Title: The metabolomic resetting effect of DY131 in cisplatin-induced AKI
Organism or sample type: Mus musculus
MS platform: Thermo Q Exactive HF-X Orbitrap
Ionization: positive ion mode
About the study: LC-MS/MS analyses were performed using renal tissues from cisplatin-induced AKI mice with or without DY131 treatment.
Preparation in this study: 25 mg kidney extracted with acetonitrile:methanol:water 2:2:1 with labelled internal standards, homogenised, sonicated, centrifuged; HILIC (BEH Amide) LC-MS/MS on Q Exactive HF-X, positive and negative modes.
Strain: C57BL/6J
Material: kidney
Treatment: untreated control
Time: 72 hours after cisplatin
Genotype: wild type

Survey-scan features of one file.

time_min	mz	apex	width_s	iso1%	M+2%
0.65	854.6	1.5e6	5	-	-
0.65	774.5	1.5e6	6	53	-
0.66	806.6	8.9e7	6	52	24
0.66	810.6	1.3e7	6	49	15
0.66	764.6	3.3e6	6	46	-
0.66	768.6	2.6e6	6	45	-
0.66	766.6	2.2e6	5	56	-
0.66	748.5	1.4e6	8	50	-
0.66	776.6	8.3e5	6	-	-
0.66	772.5	7.4e5	5	-	-
0.66	750.5	5.5e5	8	-	-
0.66	74.1	3.8e5	9	-	-
0.68	782.6	2.8e7	7	47	26
0.68	780.5	2.0e6	7	47	-
0.74	756.6	4.0e5	4	-	-
0.75	385.3	5.3e5	6	27	-
0.80	128.1	1.2e7	5	7	-
0.80	122.1	1.5e6	10	-	-
0.80	169.1	8.6e5	5	10	-
0.81	104.1	2.7e6	4	-	-
0.81	102.1	4.6e5	7	-	-
0.83	173.1	4.5e5	5	-	-
0.84	134.1	1.0e6	5	-	-
0.84	325.2	3.8e5	5	-	-
0.86	144.1	1.0e6	6	-	-
0.86	175.1	8.6e5	5	-	-
0.87	90.1	1.9e6	5	-	-
0.95	108.1	5.3e6	12	5	-
0.95	125.1	2.3e6	13	-	-
0.95	316.3	8.5e5	4	-	-
0.98	744.6	4.8e5	18	-	-
0.99	134.1	7.1e6	5	-	-
0.99	288.3	2.7e6	4	21	-
1.01	123.1	5.1e8	5	6	-
1.01	164.1	4.1e6	4	10	-
1.01	80.0	9.5e5	4	-	-
1.01	274.3	8.4e5	4	-	-
1.01	746.6	5.7e5	15	-	-
1.02	119.1	2.3e6	4	-	-
1.02	122.7	1.7e6	4	-	-
1.02	96.0	5.2e5	5	-	-
1.02	127.1	5.2e5	4	-	-
1.02	603.5	4.2e5	6	-	-
1.04	758.6	1.5e7	15	44	-
1.04	760.6	6.9e6	15	40	13
1.04	816.6	3.6e6	10	61	-
1.04	120.1	1.9e6	4	-	-
1.04	577.5	1.6e6	5	44	-
1.04	732.6	1.2e6	12	40	-
1.04	814.6	1.1e6	13	-	-
1.04	854.6	9.2e5	9	58	-
1.04	741.5	7.4e5	17	-	-
1.05	818.6	7.8e6	11	52	26
1.05	834.6	6.4e6	16	63	26
1.05	734.6	4.9e6	16	42	12
1.05	774.5	1.4e6	36	54	-
1.05	246.2	4.5e5	12	-	-
1.07	792.6	3.3e7	52	47	16
1.07	832.6	3.2e6	16	57	-
1.07	130.1	2.3e6	6	-	-
1.07	830.6	2.1e6	37	64	-
1.07	772.5	7.4e5	16	43	-
1.08	790.6	1.8e6	39	52	-
1.08	344.3	5.3e5	6	-	-
1.10	114.1	5.9e6	15	7	-
1.13	776.6	5.8e5	38	-	-
1.14	750.5	4.9e5	35	-	-
1.16	144.1	9.7e5	4	-	-
1.16	86.1	8.7e5	5	-	-
1.16	837.6	4.4e5	23	-	-
1.22	749.5	5.7e5	65	-	-
1.22	110.1	4.7e5	40	-	-
1.23	111.1	5.7e6	41	-	-
1.28	804.5	6.6e5	25	54	-
1.31	814.6	5.5e5	14	-	-
1.32	812.6	8.8e5	10	-	-
1.35	147.1	9.8e5	6	-	-
1.38	780.5	9.1e5	28	-	-
1.40	282.3	1.7e6	5	19	-
1.40	300.3	1.4e6	5	18	-
1.41	153.1	1.4e6	8	14	-
1.44	298.3	7.6e5	4	-	-
1.44	791.6	6.4e5	12	-	-
1.46	280.3	9.1e5	5	-	-
1.52	161.1	8.2e5	9	-	-
1.53	250.1	3.8e6	8	12	-
1.55	795.6	7.9e5	43	-	-
1.56	298.1	4.5e6	10	12	-
1.56	136.1	1.5e6	12	-	-
1.61	108.1	1.1e6	17	-	-
1.62	87.1	6.4e5	7	-	-
1.77	804.5	6.0e5	23	49	-
1.82	84.1	3.8e5	45	-	-
1.96	812.6	9.7e5	40	-	-
1.96	791.5	4.8e5	29	-	-
1.96	246.2	3.9e5	19	-	-
1.97	725.5	3.8e5	72	34	-
2.02	130.1	3.5e6	5	6	-
2.05	724.5	8.2e5	86	-	-
2.08	781.6	4.9e5	11	-	-
